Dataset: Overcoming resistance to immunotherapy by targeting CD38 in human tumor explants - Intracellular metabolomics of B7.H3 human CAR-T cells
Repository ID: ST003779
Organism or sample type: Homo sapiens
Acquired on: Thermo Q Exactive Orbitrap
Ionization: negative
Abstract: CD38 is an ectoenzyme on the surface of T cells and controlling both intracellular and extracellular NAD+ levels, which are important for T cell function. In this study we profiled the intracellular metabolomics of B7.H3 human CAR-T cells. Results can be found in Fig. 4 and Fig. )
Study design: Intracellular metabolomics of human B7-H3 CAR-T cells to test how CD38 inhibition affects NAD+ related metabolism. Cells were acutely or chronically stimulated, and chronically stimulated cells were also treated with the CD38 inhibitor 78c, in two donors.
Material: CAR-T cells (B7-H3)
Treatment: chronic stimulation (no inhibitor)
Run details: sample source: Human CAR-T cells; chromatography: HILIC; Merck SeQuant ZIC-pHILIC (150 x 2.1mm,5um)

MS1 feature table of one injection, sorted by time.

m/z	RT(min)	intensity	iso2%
281.052	12.85	5.9e5	-
182.993	12.85	2.7e5	-
289.020	12.85	2.1e5	-
307.064	12.89	4.4e5	-
115.999	12.93	2.1e5	-
189.040	12.93	1.8e5	-
521.983	12.95	6.7e5	-
543.950	12.95	2.5e5	22
238.967	12.97	3.1e5	-
134.993	12.97	1.6e5	-
298.020	13.03	1.8e5	-
118.987	13.05	2.5e5	-
138.965	13.05	1.6e5	-
117.986	13.07	7.9e5	-
116.979	13.09	1.6e5	-
315.035	13.13	1.6e5	-
116.987	13.13	1.5e5	-
381.031	13.17	5.4e5	-
94.993	13.17	1.8e5	-
95.980	13.19	8.8e5	-
368.925	13.21	1.8e5	-
446.903	13.23	1.7e5	-
361.041	13.27	4.7e5	-
240.053	13.31	5.4e5	-
149.027	13.33	2.3e5	-
321.046	13.39	4.3e5	-
159.030	13.41	9.5e5	-
292.977	13.41	4.7e5	-
187.996	13.41	2.6e5	-
213.004	13.41	2.0e5	-
204.999	13.43	7.1e5	-
166.054	13.43	5.8e5	-
245.030	13.43	1.9e5	-
240.870	13.43	1.8e5	-
288.949	13.45	5.0e5	-
99.009	13.47	3.7e5	-
366.927	13.49	1.8e5	-
161.009	13.53	8.0e5	-
303.035	13.53	2.2e5	-
163.025	13.53	1.9e5	-
124.988	13.55	9.1e5	-
185.009	13.55	2.4e5	-
349.041	13.55	1.6e5	-
96.977	13.59	5.9e5	-
122.967	13.59	5.7e5	-
80.012	13.59	3.2e5	-
334.896	13.59	2.6e5	-
166.957	13.59	2.2e5	-
294.903	13.59	2.2e5	-
400.868	13.59	1.7e5	-
193.105	13.59	1.7e5	-
145.098	13.60	3.8e5	-
327.077	13.62	3.5e5	-
103.003	13.62	2.1e5	-
277.020	13.64	4.1e5	-
202.983	13.64	1.5e5	-
217.035	13.68	5.8e5	-
233.030	13.68	4.7e5	-
502.013	13.72	2.1e5	-
342.044	13.72	1.6e5	-
115.003	13.74	5.3e5	-
291.981	13.74	1.8e5	-
424.036	13.74	1.7e5	-
240.051	13.76	3.7e5	-
145.014	13.78	7.0e5	-
370.955	13.78	6.6e5	6
117.019	13.78	2.7e5	-
369.959	13.78	2.0e5	-
292.977	13.80	7.3e5	-
448.932	13.80	1.5e5	-
390.981	13.86	3.7e5	-
198.988	13.86	2.8e5	-
335.025	13.86	1.6e5	-
319.030	13.88	2.3e5	-
192.069	13.96	2.3e5	-
299.004	13.96	1.7e5	-
275.040	13.96	1.6e5	-
281.052	13.96	1.4e5	-
234.921	14.06	1.5e5	-
237.124	14.08	6.6e5	-
289.020	14.08	5.2e5	-
233.924	14.08	2.2e5	-
235.078	14.08	2.1e5	-
156.944	14.08	2.1e5	-
178.059	14.10	1.9e5	-
231.014	14.12	1.1e6	-
131.082	14.12	7.9e5	-
195.086	14.12	5.4e5	-
182.109	14.12	2.5e5	-
138.093	14.14	6.8e5	-
205.094	14.14	5.1e5	-
294.179	14.14	2.3e5	-
245.087	14.14	2.2e5	-
379.206	14.14	2.2e5	-
169.098	14.14	1.8e5	-
187.071	14.14	1.6e5	-
174.954	14.16	4.8e5	-
467.141	14.16	2.9e5	-
173.957	14.18	7.4e5	-
333.046	14.18	5.0e5	-
155.947	14.19	2.0e5	-
133.014	14.29	1.6e5	-
259.009	14.35	5.4e5	-
187.024	14.35	2.1e5	-
236.105	14.35	1.6e5	-
358.041	14.39	1.6e5	-
320.895	14.41	3.8e5	-
273.025	14.41	2.6e5	-
173.009	14.47	5.5e5	-
135.945	14.53	6.7e5	-
387.020	14.53	2.7e5	-
194.939	14.55	2.6e5	-
379.051	14.55	2.2e5	-
280.902	14.61	2.4e5	-
196.976	14.65	2.2e5	-
358.880	14.67	2.6e5	-
192.911	14.73	6.1e5	-
274.880	14.73	4.9e5	-
270.888	14.73	2.9e5	-
273.882	14.75	1.1e6	8
428.837	14.75	3.0e5	-
117.928	14.75	1.7e5	-
350.860	14.77	1.2e6	14
196.903	14.77	4.9e5	-
220.936	14.77	2.8e5	-
271.009	14.77	1.9e5	-
259.920	14.77	1.8e5	-
116.928	14.79	1.3e6	-
302.928	14.79	1.7e5	-
380.862	14.79	1.5e5	-
299.004	14.83	3.8e5	-
149.009	14.89	8.4e5	-
135.945	14.91	7.8e5	-
276.931	14.91	4.9e5	-
118.998	14.91	1.9e5	-
227.019	14.91	1.8e5	-
297.917	14.91	1.5e5	-
258.920	14.93	1.0e6	-
398.873	14.95	1.5e5	-
112.937	15.03	4.5e5	-
257.030	15.15	1.6e5	-
310.902	15.21	5.0e5	-
299.062	15.21	2.4e5	-
292.891	15.23	4.9e5	-
335.902	15.29	2.1e5	-
135.945	15.33	1.0e6	-
396.865	15.33	3.2e5	-
137.940	15.35	3.9e5	-
170.997	15.35	3.6e5	-
474.842	15.35	3.5e5	-
337.898	15.35	2.0e5	-
241.964	15.35	1.7e5	-
135.945	15.39	1.0e6	-
414.875	15.41	2.6e5	-
158.925	15.41	1.8e5	-
336.898	15.43	8.2e5	-
282.855	15.43	1.5e5	-
260.873	15.45	3.4e5	-
406.902	15.47	1.2e6	-
318.858	15.47	1.5e5	-
135.945	15.51	9.9e5	-
405.031	15.55	1.5e5	-
408.898	15.65	1.9e5	-
328.925	15.73	5.5e5	-
484.879	15.75	5.2e5	-
242.961	15.75	3.0e5	-
407.902	15.75	2.4e5	-
370.869	15.75	2.1e5	-
562.857	15.75	2.1e5	-
96.977	15.77	5.2e5	-
208.934	15.77	4.5e5	-
210.931	15.80	2.1e5	-
96.977	15.90	4.6e5	-
100.985	16.00	7.8e5	-
95.980	16.00	7.8e5	-
94.993	16.10	4.0e5	-
100.985	16.18	8.2e5	-
96.977	16.20	4.6e5	-
135.945	16.26	8.8e5	-
95.980	16.26	8.2e5	-
250.947	16.26	3.8e5	-
100.985	16.34	8.5e5	-
96.977	16.36	5.3e5	-
96.977	16.50	4.6e5	-
411.089	16.50	2.9e5	-
135.945	16.62	7.2e5	-
286.911	16.62	2.3e5	-
314.886	16.68	2.6e5	-
94.993	16.70	4.5e5	-
100.985	16.72	1.0e6	-
129.019	16.72	2.6e5	-
96.977	16.78	4.7e5	-
94.993	16.84	4.4e5	-
90.971	16.86	3.6e5	-
83.025	16.86	3.1e5	-
180.958	16.86	1.6e5	-
100.985	16.96	1.1e6	-
94.993	17.00	4.9e5	-
172.970	17.00	3.7e5	-
239.140	17.04	1.8e5	-
